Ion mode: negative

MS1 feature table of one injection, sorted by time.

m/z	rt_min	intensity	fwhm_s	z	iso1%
135.898	10.12	6.1e0	5	-	-
168.842	10.13	7.1e0	4	-	-
253.090	10.14	1.5e1	5	-	-
136.895	10.14	1.3e1	8	-	-
162.979	10.14	1.2e1	3	-	-
250.184	10.14	9.9e0	3	-	-
195.813	10.14	9.1e0	4	-	-
100.930	10.15	2.4e1	5	-	-
287.779	10.15	5.1e0	4	-	-
127.903	10.15	5.1e0	5	-	-
774.298	10.16	2.1e1	4	-	-
145.928	10.16	1.1e1	4	-	-
143.868	10.16	8.1e0	9	-	-
118.992	10.16	8.0e0	3	-	-
713.315	10.16	7.1e0	5	-	-
134.890	10.17	2.4e1	6	-	-
125.930	10.17	1.7e1	14	-	-
569.240	10.17	8.1e0	5	-	-
174.875	10.18	1.3e1	7	-	-
118.932	10.18	1.1e1	4	-	-
155.866	10.19	6.1e0	3	-	-
649.311	10.20	1.8e1	4	-	-
183.012	10.20	1.2e1	5	-	-
584.189	10.21	1.7e1	6	-	-
168.839	10.21	9.1e0	3	-	-
153.871	10.21	9.1e0	3	-	-
126.935	10.24	9.1e0	3	-	-
172.833	10.25	1.1e1	7	-	-
723.378	10.25	1.0e1	4	-	-
262.852	10.25	7.6e0	5	-	-
501.121	10.25	2.2e0	5	-	-
146.941	10.26	1.5e1	5	-	-
112.989	10.26	8.1e0	3	-	-
722.361	10.27	3.0e1	6	-	-
100.933	10.27	3.2e1	38	-	-
162.839	10.27	1.4e1	7	-	-
172.869	10.27	9.1e0	5	-	-
127.867	10.28	2.6e1	4	-	-
112.982	10.29	6.1e0	9	-	-
249.183	10.30	5.2e1	9	-	-
125.876	10.30	3.7e1	14	-	-
486.280	10.30	1.9e1	8	-	-
161.865	10.31	1.1e1	6	-	-
127.873	10.32	2.2e1	19	-	-
136.888	10.32	9.6e0	5	-	-
143.864	10.32	7.1e0	3	-	-
199.804	10.32	7.1e0	4	-	-
485.276	10.33	5.2e1	6	-	-
676.359	10.33	4.1e1	5	-	-
774.276	10.33	1.3e1	4	-	-
253.094	10.33	1.2e1	6	-	-
459.224	10.33	1.2e1	4	-	-
102.947	10.33	2.9e1	17	-	-
103.920	10.33	1.5e1	8	-	-
162.982	10.33	1.4e1	4	-	-
630.195	10.33	1.0e1	4	-	-
129.871	10.33	6.1e0	9	-	-
113.923	10.33	6.1e0	6	-	-
100.931	10.35	3.4e1	4	-	-
114.936	10.37	1.5e1	7	-	-
162.984	10.37	1.0e1	7	-	-
141.872	10.37	1.0e1	3	-	-
120.906	10.37	3.0e0	4	-	-
160.843	10.38	2.3e1	20	-	-
405.268	10.38	1.0e1	6	-	-
137.903	10.38	3.0e0	4	-	-
168.834	10.38	7.1e0	4	-	-
118.997	10.39	8.1e0	4	-	-
123.900	10.39	7.1e0	4	-	-
153.873	10.39	7.1e0	9	-	-
162.842	10.41	1.8e1	14	-	-
173.869	10.42	1.4e1	9	-	-
174.829	10.43	5.9e0	5	-	-
118.926	10.43	8.1e0	3	-	-
171.871	10.43	6.1e0	6	-	-
172.829	10.44	9.9e0	5	-	-
723.376	10.44	9.5e0	4	-	-
135.901	10.44	9.1e0	13	-	-
677.368	10.45	1.2e1	8	-	-
339.205	10.45	9.8e0	3	-	-
100.934	10.46	3.6e1	6	-	-
125.928	10.46	1.6e1	6	-	-
265.151	10.46	7.1e0	3	-	-
206.973	10.47	1.8e1	4	-	-
187.853	10.47	1.1e1	4	-	-
155.864	10.47	5.1e0	4	-	-
134.895	10.48	2.9e1	7	-	-
249.155	10.48	1.4e1	4	-	-
100.931	10.49	3.2e1	11	-	-
137.008	10.50	3.1e1	28	-	-
118.991	10.50	5.1e0	7	-	-
722.370	10.51	2.7e1	13	-	-
125.924	10.51	2.0e1	4	-	-
170.840	10.52	1.3e1	3	-	-
418.971	10.52	1.2e1	8	-	-
609.275	10.52	6.1e0	4	-	-
677.349	10.53	1.4e1	4	-	-
649.302	10.53	1.1e1	6	-	-
144.920	10.54	1.4e1	9	-	-
190.930	10.54	1.0e1	9	-	-
134.985	10.54	9.1e0	4	-	-
163.847	10.54	8.1e0	3	-	-
188.854	10.54	8.1e0	8	-	-
100.935	10.54	2.8e1	3	-	-
265.148	10.54	1.2e1	4	-	-
177.851	10.54	4.0e0	4	-	-
185.890	10.54	3.0e0	4	-	-
117.931	10.55	2.9e1	6	-	-
207.844	10.56	1.1e1	5	-	-
143.863	10.56	7.1e0	5	-	-
162.837	10.57	1.7e1	14	-	-
418.978	10.57	1.4e1	4	-	-
183.017	10.57	9.5e0	8	-	-
125.876	10.58	3.3e1	8	-	-
146.943	10.59	9.8e0	4	-	-
774.283	10.60	2.0e1	5	-	-
173.876	10.61	1.6e1	17	-	-
141.869	10.61	1.2e1	5	-	-
157.866	10.61	8.1e0	12	-	-
200.858	10.61	6.1e0	4	-	-
676.369	10.62	3.2e1	5	-	-
187.849	10.62	7.9e0	5	-	-
136.890	10.63	1.6e1	6	-	-
134.895	10.64	2.6e1	9	-	-
103.918	10.64	1.2e1	9	-	-
162.986	10.64	1.1e1	7	-	-
723.393	10.64	9.1e0	7	-	-
197.811	10.65	1.6e1	12	-	-
199.807	10.65	9.1e0	3	-	-
206.822	10.65	4.1e0	5	-	-
711.344	10.66	1.1e1	6	-	-
172.832	10.67	9.7e0	3	-	-
114.935	10.68	1.5e1	10	-	-
179.842	10.68	4.1e0	3	-	-
143.862	10.69	1.0e1	3	-	-
170.832	10.70	1.5e1	8	-	-
198.860	10.70	7.1e0	4	-	-
112.985	10.70	7.1e0	2	-	-
206.975	10.71	1.4e1	3	-	-
118.991	10.71	7.1e0	9	-	-
125.929	10.72	2.4e1	3	-	-
262.856	10.72	8.1e0	4	-	-
127.873	10.73	2.4e1	15	-	-
272.790	10.73	1.3e1	3	-	-
125.873	10.74	2.9e1	11	-	-
160.841	10.75	2.3e1	4	-	-
161.860	10.75	1.1e1	7	-	-
143.861	10.75	8.1e0	5	-	-
163.853	10.76	1.4e1	6	-	-
118.988	10.76	5.9e0	3	-	-
405.268	10.77	1.4e1	8	-	-
147.889	10.77	7.1e0	4	-	-
207.834	10.78	1.8e1	4	-	-
113.932	10.78	8.9e0	4	-	-
179.840	10.79	5.1e0	4	-	-
170.837	10.80	1.4e1	9	-	-
205.848	10.80	7.1e0	4	-	-
378.775	10.80	5.1e0	6	-	-
229.014	10.81	4.1e0	4	-	-
174.832	10.82	8.1e0	3	-	-
206.979	10.83	1.5e1	5	-	-
123.901	10.83	9.1e0	5	-	-
118.992	10.84	8.1e0	3	-	-
457.796	10.84	5.1e0	4	-	-
146.942	10.85	1.4e1	7	-	-
272.787	10.86	7.7e0	4	-	-
265.148	10.87	1.9e1	5	-	-
197.807	10.87	1.8e1	7	-	-
129.865	10.87	6.0e0	5	-	-
199.855	10.90	1.5e1	5	-	-
218.995	10.90	3.0e0	4	-	-
157.862	10.91	6.5e0	5	-	-
205.846	10.92	8.1e0	6	-	-
143.867	10.92	7.1e0	5	-	-
135.895	10.92	5.1e0	8	-	-
151.875	10.93	7.1e0	7	-	-
125.930	10.93	2.4e1	15	-	-
162.839	10.93	2.3e1	11	-	-
114.936	10.94	1.8e1	13	-	-
146.937	10.94	1.6e1	11	-	-
145.928	10.94	1.5e1	6	-	-
297.160	10.94	8.1e0	3	-	-
153.871	10.95	9.1e0	4	-	-
151.875	10.95	7.1e0	7	-	-
160.843	10.96	1.7e1	7	-	-
122.891	10.98	5.1e0	4	-	-
117.928	10.98	3.2e1	20	-	-
136.892	10.99	1.2e1	4	-	-
155.870	10.99	6.1e0	4	-	-
195.808	11.00	1.7e1	8	-	-
112.986	11.00	8.1e0	7	-	-
418.978	11.00	7.1e0	4	-	-
102.948	11.01	3.1e1	28	-	-
178.978	11.01	1.3e1	4	-	-
120.901	11.01	5.0e0	3	-	-
270.851	11.01	4.1e0	6	-	-
127.872	11.03	2.4e1	28	-	-
161.859	11.03	1.4e1	4	-	-
159.868	11.04	1.1e1	4	-	-
134.986	11.04	8.5e0	4	-	-
